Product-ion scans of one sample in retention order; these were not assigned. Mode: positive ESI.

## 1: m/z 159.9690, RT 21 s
112.9578 42
129.9533 31
131.9776 100
133.9883 42
135.9406 42
141.9548 93
144.9624 38

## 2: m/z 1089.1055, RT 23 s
135.0668 3
150.0921 100
151.0957 13
168.1021 33
169.1044 7

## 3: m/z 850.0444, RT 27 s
166.9274 10
183.9787 11
238.9582 8
245.9132 10
245.9354 17
260.0629 8
319.0999 8
320.9413 12
389.9448 8
410.9049 8
451.9546 9
521.8495 8
564.9762 9
566.9381 9
591.8715 10
619.3701 13
630.6892 10
659.0662 12
696.7965 9
714.0319 12
733.2582 9
798.5252 8
807.9979 100
808.0886 8
808.6445 12
808.9991 22
829.9633 12
850.0565 8

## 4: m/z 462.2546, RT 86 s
89.0604 9
111.0741 5
133.0843 9
134.0930 7
147.0426 3
166.0965 6
179.0634 4
197.0219 6
231.0071 6
258.9914 5
265.1378 6
280.0052 3
283.1457 9
283.1773 100
284.1819 23
285.1775 6
305.1156 4
305.1612 6
320.9884 4
331.2500 5
359.2446 4
424.9990 8
431.1451 4

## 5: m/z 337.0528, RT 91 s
81.0720 6
129.0210 5
177.0560 5
215.0122 4
246.9181 5
271.0481 6
278.1968 6
278.8622 4
287.0560 4
303.1138 6
304.0989 6
309.9945 9
323.2925 6
337.0542 100

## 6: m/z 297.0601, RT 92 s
99.0431 4
105.0075 5
105.0338 100
106.0387 6
123.0428 4
149.0692 5
175.0955 4
177.0572 6
177.1141 5
182.0829 7
263.1097 11
269.1505 3
280.9534 11

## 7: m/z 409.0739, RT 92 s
144.0105 5
145.0009 5
145.0312 24
147.0348 6
160.0696 6
162.0540 6
177.0551 49
178.9963 5
199.0379 34
206.0834 7
208.0149 5
212.9853 5
216.0143 5
230.9942 5
232.2310 5
233.0056 12
233.0286 26
244.9914 5
254.9575 6
257.0365 6
261.1065 6
268.9985 6
272.1638 5
275.0641 6
386.9963 7
393.2173 7
406.2031 6
409.0792 100

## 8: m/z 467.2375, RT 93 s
83.0560 5
119.0491 6
127.0108 6
128.9830 5
157.0789 6
160.0731 12
174.0130 7
177.0585 5
178.0961 8
181.0415 9
206.1380 5
221.0088 4
250.0241 8
254.0074 4
263.0551 5
269.0359 5
286.1008 5
287.0530 4
292.0756 5
338.0028 5
369.0503 4
386.1145 4
399.0712 6
409.0548 3
415.9418 5
443.0593 5
465.2075 5
467.2400 100

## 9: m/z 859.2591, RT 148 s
109.0296 22
127.0396 25
141.0152 12
145.0579 17
153.0188 16
177.0540 22
219.0266 14
231.0451 15
243.0257 11
261.0794 11
288.0616 9
303.0857 100
304.0949 13
327.0904 9
327.8377 9
331.9878 9
345.1007 12
346.1450 9
413.0709 12
413.1319 16
423.0789 17
433.1491 11
465.1491 9
551.1483 25
666.2689 13
695.0411 13
740.0578 11
785.4518 12

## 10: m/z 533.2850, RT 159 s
160.0766 6
163.0891 11
178.0848 7
189.1247 8
212.1098 10
215.0294 9
280.1707 8
295.9820 7
303.2204 9
320.9273 9
321.2388 9
337.0809 6
343.8522 7
349.0960 7
399.1632 6
420.9105 10
432.9213 9
435.1184 11
437.0982 7
459.2446 6
466.9505 9
470.0873 6
473.1353 7
504.9468 6
511.0282 7
531.1658 7
531.7322 7
533.2845 100

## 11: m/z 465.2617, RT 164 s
127.0471 7
133.9685 7
161.0980 7
184.9848 10
207.1034 6
229.1419 8
258.0510 5
280.9934 8
294.2402 6
301.0590 7
321.1978 6
324.0985 10
325.1284 5
343.0522 6
343.8080 7
361.9213 9
363.0367 7
372.1274 6
377.1602 6
378.9124 7
390.9780 8
419.1642 13
420.1963 11
421.1589 7
421.1924 5
445.1976 7
462.8376 5
465.2628 100

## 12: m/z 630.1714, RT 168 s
85.0277 4
129.0544 6
153.0169 11
171.0323 4
177.0541 20
179.0314 4
195.0291 5
219.0326 8
303.0844 100
304.0876 16
325.0667 7
331.0999 11
337.0790 4
344.0199 5
377.0541 8
395.0604 4
413.1212 9
431.1383 8
432.1369 5
449.1448 20
450.1436 6
465.1354 20
466.1399 5
476.1153 47
477.1156 8
483.1110 7
503.0824 4
630.1691 24

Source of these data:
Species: Citrus sinensis
Instrument: maXis 4G
Extract: ethanol (100%)
Material: leaf
Study: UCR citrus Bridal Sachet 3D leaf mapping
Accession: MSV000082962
